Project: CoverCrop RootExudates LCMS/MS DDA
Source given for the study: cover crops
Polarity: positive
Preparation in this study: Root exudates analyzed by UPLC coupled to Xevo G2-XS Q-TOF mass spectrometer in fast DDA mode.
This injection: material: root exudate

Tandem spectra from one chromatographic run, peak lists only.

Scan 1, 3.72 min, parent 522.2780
15-50% at m/z 128.0757 185.1209 239.1051 244.1186 256.1263 319.1161 329.1631 331.8037 418.1600 436.8515 468.7361 501.3018 519.0888.
50-100% at m/z 120.0830 179.0945 263.1417 308.1654 312.2107 317.1967 347.2028 372.1897 399.1690 403.1591 409.2772 454.1233 462.2288 463.1395 482.4640.

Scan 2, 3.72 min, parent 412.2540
15-50% at m/z 123.1179 129.0639 135.0591 147.0818 149.0421 201.1614 208.0647 212.1273 212.1447 222.1034 250.1450 251.0308 265.2220 268.1504 284.2227 285.1811 285.1988 313.1898 375.2260 377.2072 395.2516 396.1001.
50-100% at m/z 130.0510 147.0764 166.1229 184.1295 184.1383 266.2155.

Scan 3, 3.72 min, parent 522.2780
15-50% at m/z 140.0695 178.0954 197.0561 199.1016 201.1356 211.0791 225.0680 233.1708 270.1461 293.1891 341.1592 349.1441 397.9956 405.0817 407.1760 420.7602 427.2124 440.2400 441.1169 460.2971 461.2552 480.9391 492.2707 505.1360 505.2200.
50-100% at m/z 120.0802 409.2603 522.2749.

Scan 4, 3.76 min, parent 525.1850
15-50% at m/z 108.0390 213.0368 217.1193 219.1391 297.0489 304.0952 309.0973 316.2065 405.1740 426.1682 452.1508 462.1117 463.1147 466.2077 494.1518 499.2166 507.2888 513.3033.
50-100% at m/z 219.0647 233.0760 265.1444 296.1176 374.1787 383.9592 438.0169 452.2708 453.1941 482.1608.

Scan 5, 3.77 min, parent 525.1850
15-50% at m/z 103.0502 105.0711 114.0892 293.1464 496.6603 507.3008.
50-100% at m/z 132.0692 134.0137 137.0641 198.0706 238.1357 247.1336 294.1216 296.1167 297.1427 327.1717 335.1971 363.4259 379.0518 393.2824 397.2097 418.0548 419.1346 422.1722 427.2000 441.2283 443.1292 471.2536.

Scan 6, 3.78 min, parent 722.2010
15-50% at m/z 174.0730 243.1354 311.2006 357.0941 381.1414 400.1577 403.1272 417.0660 419.2282 440.1469 459.7968 468.2070 472.2053 473.0953 482.0482 535.7183 536.1200 568.9577 572.0538 583.2063 590.2183 613.2894 622.2928 626.0630 674.1206 718.0223.
50-100% at m/z 399.1519 708.8305.

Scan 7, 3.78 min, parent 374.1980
4-15% at m/z 102.0570 120.0815 142.0656 152.1076 164.0580 223.1870 225.0864 293.0147 329.1619 329.1923 333.1872 357.1227.
15-50% at m/z 86.0932 86.0989 126.0556 129.0640 147.0254 173.0480 198.0794 243.1205 257.8469 275.9147 311.1584 340.1902 356.2074.
50-100% at m/z 197.1317 215.1359 243.1436.

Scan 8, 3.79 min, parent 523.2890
15-50% at m/z 102.0622 105.1065 196.1606 217.0114 243.1375 249.0955 252.1096 311.7166 336.1380 340.2558 364.1877 368.0297 369.0648 375.0453 378.1678 403.2216 435.2548 452.2191 464.2529.
50-100% at m/z 171.0788 184.0812 268.1437 288.2159 396.7739 421.1749 463.8175 464.2361 465.2655.

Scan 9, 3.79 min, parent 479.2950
15-50% at m/z 213.1079 220.0587 251.0788 260.1122 268.1196 357.1953 360.1945 366.0432 378.2059 387.0964 406.0958 408.0853 408.6572 420.2580 439.2715 462.2639.
50-100% at m/z 112.1131 156.0842 215.1050 244.0279 256.0960 271.9962 329.2008 359.2174 381.2225 421.1862 423.1509 461.0851.

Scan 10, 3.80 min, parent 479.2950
15-50% at m/z 99.0451 125.0609 140.9636 155.0897 170.1225 171.0843 197.9907 217.1070 229.1621 234.1639 250.1054 280.1277 300.1848 311.1324 344.0414 353.1243 377.0151 389.0646 393.1854 402.9951 421.1098 438.1268 442.7100 461.2077 462.2388.
50-100% at m/z 377.1609 422.1093 462.2100.

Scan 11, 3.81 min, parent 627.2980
15-50% at m/z 158.1097 163.0470 166.0578 205.0730 209.1106 239.0598 290.0551 371.0742 378.0635 380.9649 409.2171 412.9511 436.6704 439.1984 446.1614 453.2063 468.3013 472.1468 488.7221 545.3478 551.1956 569.5569 572.1749 575.1957 596.7705.
50-100% at m/z 334.1092 605.2419 627.2923.

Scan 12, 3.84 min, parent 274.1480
15-50% at m/z 118.0600 135.1160 148.0556 157.0934 158.1042 159.0160 160.1157 173.1348 174.1181 177.1106 179.0387 180.0242 207.8005 213.0558 217.0501 229.0825 258.1805.
50-100% at m/z 84.0493 105.0710 122.0736 158.0440 170.0431 172.1068 173.1143 173.1225 173.9826 210.0990 238.1379.

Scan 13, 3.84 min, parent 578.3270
4-15% at m/z 83.0437 175.1147 193.0931 221.0776 323.0872 365.0390 393.2092 395.0156 418.4743 434.2285 442.8431 470.1836 474.5713 492.0247 497.1663 514.1848 546.2225 576.2500.
15-50% at m/z 299.0198 301.0652 357.2252 363.0568 466.0454 506.0578 508.3171 519.2565 576.4392.
50-100% at m/z 578.3323.

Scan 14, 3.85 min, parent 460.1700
4-15% at m/z 103.0382.
15-50% at m/z 89.0608 130.0403 171.0872 175.0632 178.1228 190.1631 195.1106 198.0797 217.0507 231.0610 236.0570 270.1752 281.1096 285.3049 292.2318 311.0543 334.0880 336.0811 348.1162 363.1589 385.1005 398.2404 400.2529 401.1972 417.2134.
50-100% at m/z 194.1039 205.0506.

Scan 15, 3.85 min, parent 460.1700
15-50% at m/z 89.0630 133.0876 156.0865 191.0786 191.0911 193.0614 194.1143 195.1052 195.1125 197.0571 202.9009 203.0806 224.0392 236.1279 245.2059 256.1137 266.1701 328.0789 340.2001 357.0482 382.0995 382.1483 383.1378 401.1308 431.0398 443.1088.
50-100% at m/z 194.1020 236.0676.

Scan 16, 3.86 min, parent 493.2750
4-15% at m/z 106.0672 157.0943 163.0826 171.0786 173.0962 196.1062 199.1073 236.0575 237.0478 241.1330 267.1203 269.1154 281.0374 299.9720 319.1459 341.2431 352.4160 379.9219 381.1254 383.1075 406.9616 407.1629 448.2578 449.1353 458.1253 459.1426.
15-50% at m/z 380.2720.
50-100% at m/z 379.2677.

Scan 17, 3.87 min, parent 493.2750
4-15% at m/z 133.0888 137.0724 198.1155 211.0303 242.0821 266.1507 276.1280 310.8452 327.8455 338.1821 367.2100 430.0448 450.1595.
15-50% at m/z 84.0725 120.0783 219.1460 238.1143 281.2065 301.9305 379.2776 379.2903 380.2765 393.1815 404.1946 409.1157 449.1581 476.1837.
50-100% at m/z 379.2596.

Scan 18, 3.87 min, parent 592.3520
15-50% at m/z 198.1363 206.8980 221.0441 269.1395 338.7764 365.2115 392.1862 436.1606 437.1338 446.0977 479.7712 505.9618 521.1334 533.2676 551.0858 563.3194 563.9969 564.2181.
50-100% at m/z 277.1985 281.1349 330.1071 358.1056 431.0635 434.0920 479.2021 486.8354 520.7637 548.2775.

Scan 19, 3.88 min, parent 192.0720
0-4% at m/z 68.9775 94.0617 95.0543 153.0108.
4-15% at m/z 67.0220 69.9792 69.9845 79.9884 81.0699 106.0617 108.0924 110.0498 121.0822 121.0875 132.0789 133.0168 148.0760 151.0946 166.0738 174.0958.
15-50% at m/z 107.0732 108.0791 134.0599 134.0662 150.0974 174.0868.
50-100% at m/z 149.0850 150.0894.

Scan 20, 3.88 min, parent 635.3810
15-50% at m/z 61.0370 168.0885 185.0593 197.1260 205.0081 284.0725 361.1014 428.9682 521.3425 524.8237 576.3513 577.2672 589.2747 590.2780 601.1870 617.2788.
50-100% at m/z 130.0519 373.1510 445.6587 470.2432 471.1018 473.0830 498.1595 520.2428 521.2847 526.0678 550.8728 589.1278.

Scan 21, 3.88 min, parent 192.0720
0-4% at m/z 66.9846 92.0564 106.0583 117.0572 130.0656 143.0827 174.0866.
4-15% at m/z 91.0534 92.0487 108.0883 110.0230 121.0166 121.0942 133.0195 135.0697 135.1004 146.0121 151.0616 151.1021 166.0810.
15-50% at m/z 107.0725 108.0790 134.0610 149.0814 149.0968 174.0952.
50-100% at m/z 150.0894 150.0978.

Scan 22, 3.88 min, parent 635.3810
15-50% at m/z 138.0939 247.0983 252.0873 308.1112 357.1769 366.1265 380.2227 409.2458 479.1763 494.1029 516.2266 590.9755 592.3299 600.2005 619.3181.
50-100% at m/z 185.0478 267.0380 362.9952 417.0041 427.0583 472.0744 518.6206 536.9351 555.1776 585.1220 591.0710 603.5407 605.3870.

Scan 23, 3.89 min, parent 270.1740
4-15% at m/z 65.0377 67.0547 70.0729 83.0853 84.0427 110.1026 111.0777 118.0442 126.1268 141.0266 142.1276 171.1196 173.1028 173.9720 175.0762 213.1098 224.1141 225.1685 239.0880.
15-50% at m/z 125.0906 126.1040 132.0844 141.0779 152.1053 153.0918 234.1889.
50-100% at m/z 109.1063 170.1199.

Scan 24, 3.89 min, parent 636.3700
15-50% at m/z 104.0751 175.1047 298.1722 371.0503 376.1687 460.0725 468.0627 483.2642 486.9110 517.1070 536.7858 549.3006 556.9057 560.1181 571.2056 579.2768 595.0562.
50-100% at m/z 132.9922 197.0850 365.1374 373.2357 392.1295 404.1833 444.3914 457.5349 482.2156 593.2081 627.2592.

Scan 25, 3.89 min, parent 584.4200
4-15% at m/z 105.0334 121.0630 229.1540 256.2008 261.1219 289.1338 300.0275 305.0909 331.1885 341.1433 355.1005 371.1622 372.1821 449.2377 453.3351 477.0545 481.1725 482.1515 503.2581 504.2270 519.8527 537.7593 549.2208.
15-50% at m/z 112.0865 228.1666 290.0548 409.0243.
50-100% at m/z 584.4283.

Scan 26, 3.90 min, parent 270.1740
4-15% at m/z 82.0835 83.0821 91.0553 95.0818 107.0934 108.0868 110.1020 110.1122 111.0814 124.1084 134.0941 153.1104 170.1317 211.0534.
15-50% at m/z 67.0548 107.0880 124.1147 125.0953 142.1287 152.1058 152.1164 153.0919 153.0994 188.1263 188.1365.
50-100% at m/z 109.0981 109.1049 170.1206.

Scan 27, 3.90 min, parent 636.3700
4-15% at m/z 153.0494 270.1024 274.1606 305.1200 371.0459 385.0894 386.0982 401.0905 409.1227 423.0110 465.1343 507.8540 534.0335 564.3329 575.1395 595.1649.
15-50% at m/z 243.1597 280.1507 300.1097 327.1239 416.2078 440.7061 480.2047 529.2761 578.2170 609.6031 628.2590.
50-100% at m/z 636.3739.

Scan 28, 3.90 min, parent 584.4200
4-15% at m/z 318.0462.
15-50% at m/z 164.9400 181.0620 184.0803 221.0818 313.0807 326.2888 407.1746 411.2796 413.1600 424.1208 436.1136 437.1442 455.9593 470.2688 482.0771 495.0268 497.8355 497.9475 504.1002 508.6188 512.2585 521.2569 527.7728 558.2756 567.2303 580.3323.
50-100% at m/z 584.4182.

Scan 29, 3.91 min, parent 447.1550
15-50% at m/z 102.0558 185.0170 211.0585 211.0783 347.1913 348.6530 360.0952 416.1602.
50-100% at m/z 127.1259 130.0476 134.1045 191.1296 202.1107 205.0965 217.0760 220.1181 226.0569 243.1285 267.1585 287.0398 319.1658 368.2440 378.1610 392.2163 412.2510 424.7353 430.2422 430.2668.

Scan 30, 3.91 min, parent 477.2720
15-50% at m/z 102.0500 113.0238 120.0835 123.0585 179.1059 195.0769 205.0482 220.0576 279.8100 283.1203 303.9986 328.9497 332.0891 369.0277 377.1266 401.0927 401.2135 419.1199 442.1717 445.1818 449.3026 459.2902 460.2407 466.2135.
50-100% at m/z 86.0998 211.1480 402.6814 461.3219.
